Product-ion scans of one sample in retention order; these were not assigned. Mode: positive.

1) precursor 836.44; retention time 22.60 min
strong (>30%): 173.0599
medium (5-30%): 834.5790 367.2127 337.1430 285.1116 270.3153 265.1218 247.1120 243.1011 241.1423 241.0863 239.1277 239.1061 227.2006 225.1119 219.1010 217.0859 215.1069 213.0915 197.1173 197.0963 195.0807 185.0963 179.1067 177.1123 175.0757 174.0632
weak (<5%): 646.4008 425.1455 255.1393 241.1222 237.1290 211.1485 203.1068 189.0909 177.0911

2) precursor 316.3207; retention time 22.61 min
strong (>30%): 316.3206 106.0866
medium (5-30%): 298.3098 95.0860 88.0763 85.1018 83.0862 81.0705 71.0863 69.0706 57.0707
weak (<5%): 299.0619 257.2484 227.2006 225.0426 149.0595 147.1166 135.1167 133.1013 123.1169 121.1015 121.0648 119.0857 113.0601 111.1169 109.1016 102.0917 100.0761 97.1017 93.0704 91.0546 89.0603 85.0655 70.0659 67.0549 55.0550

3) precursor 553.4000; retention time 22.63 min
strong (>30%): 227.2004
medium (5-30%): 537.4186 536.4156 492.3892 448.3630 404.3371 382.2428 360.3103 316.2843 272.2580 228.2040 175.0753 173.0595 171.1379 133.0860
weak (<5%): 254.2479 210.2215 177.1124

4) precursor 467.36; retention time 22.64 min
strong (>30%): 227.2004
medium (5-30%): 448.3628 228.2318 228.2040 177.1122 173.0597 171.1379 133.0860 113.0600 105.0339
weak (<5%): 449.3670 360.3109 210.2215 199.1693 175.0753 109.1015 103.0758 101.0601

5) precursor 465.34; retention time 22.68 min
strong (>30%): 227.2004
medium (5-30%): 448.3625 361.0258 360.0284 359.0279 228.2314 228.2038 133.0860 113.0600 105.0339
weak (<5%): 362.0263 360.3105 210.2215 173.0593 171.1379 167.0555 121.0651

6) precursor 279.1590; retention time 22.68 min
strong (>30%): 179.0001 160.9894 149.0233 136.9532 118.9428
medium (5-30%): 226.8933 180.0026 176.9846 171.1378 158.9739 150.0266 90.9482 57.0707
weak (<5%): 230.8680 208.8828 177.0047 148.9908 130.9790 72.9378

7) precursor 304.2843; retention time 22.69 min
strong (>30%): 304.2840 256.2633 157.0859 122.0814 113.0600 111.1172 111.0444 74.0607 71.0863 57.0707
medium (5-30%): 286.2733 257.2664 227.2005 199.1691 158.0895 129.0911 129.0548 118.0865 114.0634 111.0811 101.0602 96.0813 95.0861 88.0763 86.0607 85.1018 83.0498 81.0704 74.0971 69.0706 69.0343 58.0660 56.0504
weak (<5%): 175.0966 109.1017 83.0862

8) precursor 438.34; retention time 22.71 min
strong (>30%): 227.2004 133.0860
medium (5-30%): 228.2038 199.1694 177.1121 113.0601
weak (<5%): 171.1378 149.0232 125.0001 105.0338

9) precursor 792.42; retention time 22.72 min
strong (>30%): 173.0598
medium (5-30%): 790.5521 763.4326 762.4281 732.4174 608.3301 535.3150 517.3022 337.1428 285.1115 265.1220 247.1116 239.1274 227.2005 219.1006 217.0856 195.0804 181.0859 177.1122 175.0757 174.0632 169.1010 167.0703
weak (<5%): 648.8708 602.3738 534.3292 485.2771 293.1163 241.1435 241.0862 215.1062 213.0912 197.1172 197.0962 185.0963 179.1067

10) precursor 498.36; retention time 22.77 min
strong (>30%): 199.1694
medium (5-30%): 227.2006 200.1726 185.1537 173.0596 171.1380 133.0861 113.0601 105.0340
weak (<5%): 173.0717 115.0869

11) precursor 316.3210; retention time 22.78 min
strong (>30%): 316.3207 106.0867
medium (5-30%): 298.3099 95.0861 88.0763 85.1018 81.0705 71.0863 57.0707
weak (<5%): 299.3139 257.2473 225.0425 213.9223 149.0598 135.1169 133.1013 123.1170 121.1015 113.0601 111.1171 109.1015 107.0854 105.0340 100.0761 97.1017 93.0705 91.0547 89.0603 83.0862 70.0659 69.0706 67.0550 55.0550

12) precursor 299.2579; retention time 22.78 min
strong (>30%): 283.0300 230.8681 133.0862 97.1017 95.0861 89.0603 85.1018 83.0862 81.0705 71.0863 69.0707 57.0707
medium (5-30%): 284.0305 281.0506 280.9046 276.8732 211.1485 149.1329 135.1169 135.0803 133.1010 129.0551 123.1172 121.1016 111.1173 109.1016 107.0860 105.0340 103.0759 93.0705 87.0445 73.0292 69.0342 67.0550 59.0500 55.0551

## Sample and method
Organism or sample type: Theonella swinhoei
Mass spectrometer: Q Exactive
Preparation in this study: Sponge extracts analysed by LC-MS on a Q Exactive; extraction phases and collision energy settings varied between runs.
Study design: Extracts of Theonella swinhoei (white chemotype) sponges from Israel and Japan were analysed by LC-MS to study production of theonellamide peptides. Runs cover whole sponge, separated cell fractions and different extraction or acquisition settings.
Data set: Theonella swinhoei (white chemotype)
MassIVE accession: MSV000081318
